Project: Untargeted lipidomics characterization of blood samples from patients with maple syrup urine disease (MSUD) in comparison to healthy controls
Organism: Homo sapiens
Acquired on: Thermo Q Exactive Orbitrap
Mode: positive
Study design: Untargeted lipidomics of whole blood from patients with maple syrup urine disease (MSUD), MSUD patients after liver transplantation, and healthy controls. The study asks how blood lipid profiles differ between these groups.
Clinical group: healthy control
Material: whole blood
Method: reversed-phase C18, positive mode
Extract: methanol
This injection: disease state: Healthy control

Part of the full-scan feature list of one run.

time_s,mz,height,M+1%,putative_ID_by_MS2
33,165.0510,4.7e5,5,
36,184.0819,6.1e5,-,
36,387.1929,5.7e5,20,
36,425.1486,3.7e5,21,
37,405.2039,7.8e5,23,
37,225.1085,4.4e5,-,
46,297.2427,3.8e5,18,C18H33O3+
49,616.1772,2.8e6,42,
49,676.2347,8.4e5,44,
53,372.3107,7.6e5,23,
59,380.2562,1.6e6,19,
59,468.3089,9.4e5,25,LPC 14:0; C22H46NO7P [M+H]+
62,344.2797,4.9e5,24,C19H38NO4+
62,309.2425,4.6e5,22,
62,574.3523,4.3e5,31,
65,436.2825,7.9e5,22,
65,498.2828,5.6e5,26,
67,382.2718,9.1e5,21,
67,494.3244,6.6e5,29,
67,640.3458,6.5e5,35,C29H55NO12P+
70,424.3421,7.0e6,28,C25H46NO4+
71,568.3401,5.2e5,35,
73,482.3243,1.3e6,27,
73,393.2400,5.5e5,21,C19H38O6P+
74,544.3398,6.2e6,32,
74,524.2984,1.2e6,27,
74,582.2955,3.6e5,35,
75,520.3397,4.5e7,29,
75,558.2955,2.6e6,29,
75,542.3217,2.3e6,27,C26H50NO7P [M+Na]+
75,578.3927,1.6e6,33,
76,502.2926,1.1e7,29,
78,478.2928,5.0e6,25,
78,1165.5956,3.7e5,60,
79,666.4334,1.5e6,37,
79,244.1394,4.2e5,-,
79,450.3574,3.6e5,-,C27H48NO4+
80,400.3418,2.1e7,26,
82,528.3078,1.1e6,28,LPE 22:5; C27H46NO7P [M+H]+
82,452.2770,6.2e5,23,LPE 16:1; C21H42NO7P [M+H]+
83,1095.6270,1.7e6,59,
83,548.3170,1.5e6,58,
84,546.3550,1.6e6,35,
84,313.2734,5.5e5,-,
85,496.3391,1.9e8,27,
85,426.3572,2.5e7,28,C25H48NO4+
85,518.3213,7.1e6,28,
85,991.6707,5.2e6,-,C48H101N2O14P2+
85,534.2952,4.4e6,26,
85,554.3923,3.2e6,30,
87,526.3136,4.8e7,27,C24H49NO9P+
87,594.3760,3.2e6,34,
87,601.3342,1.2e6,-,
87,341.3046,9.7e5,26,
87,548.2958,9.4e5,-,
87,580.3604,7.3e5,28,
87,583.3232,6.7e5,-,
87,508.3032,6.6e5,-,
87,1111.5084,6.6e5,72,
87,415.3204,4.7e5,31,
87,504.3082,4.6e5,30,LPE 20:3; C25H46NO7P [M+H]+
88,454.2924,3.1e7,23,LPE 16:0; C21H44NO7P [M+H]+
88,610.3344,1.4e6,30,
88,476.2745,5.2e5,28,LPE 16:0; C21H44NO7P [M+Na]+
88,469.3888,4.4e5,31,
88,436.2820,3.9e5,-,
89,624.3503,3.6e6,31,
89,580.4082,6.4e5,29,
89,339.2892,3.8e5,-,
90,522.3554,2.1e7,29,
90,464.3136,1.3e6,28,C23H47NO6P+
90,544.3372,1.1e6,27,LPC 18:1; C26H52NO7P [M+Na]+
90,560.3116,8.4e5,-,
90,552.3295,7.7e5,31,C26H51NO9P+
90,414.3575,7.1e5,30,CAR 17:0; C24H47NO4 [M+H]+
90,638.3661,3.9e5,-,
92,622.4077,3.7e5,35,
93,480.3086,1.9e7,26,
93,480.3437,3.6e6,29,
93,421.2711,5.8e5,-,
93,502.2905,4.3e5,27,
94,482.3604,6.6e6,26,C24H53NO6P+
94,530.3241,3.7e6,31,LPE 22:4; C27H48NO7P [M+H]+
94,652.3818,1.5e6,34,
94,636.4231,8.7e5,38,C32H63NO9P+
94,580.3609,5.0e5,34,
94,504.3423,4.2e5,-,
96,510.3556,2.6e6,27,
96,548.3709,3.6e5,-,
97,438.2978,1.7e7,24,LPE O-16:1; C21H44NO6P [M+H]+
97,440.3140,3.5e6,24,
97,650.4389,2.9e6,37,
97,336.3260,9.5e5,23,
97,412.3897,6.5e5,26,
97,704.4475,4.2e5,37,
98,508.3764,2.1e6,29,
98,694.4650,6.8e5,-,C35H69NO10P [M]+
98,1123.6604,5.8e5,61,
98,536.3347,4.7e5,31,C26H51NO8P+
98,680.4131,4.2e5,-,
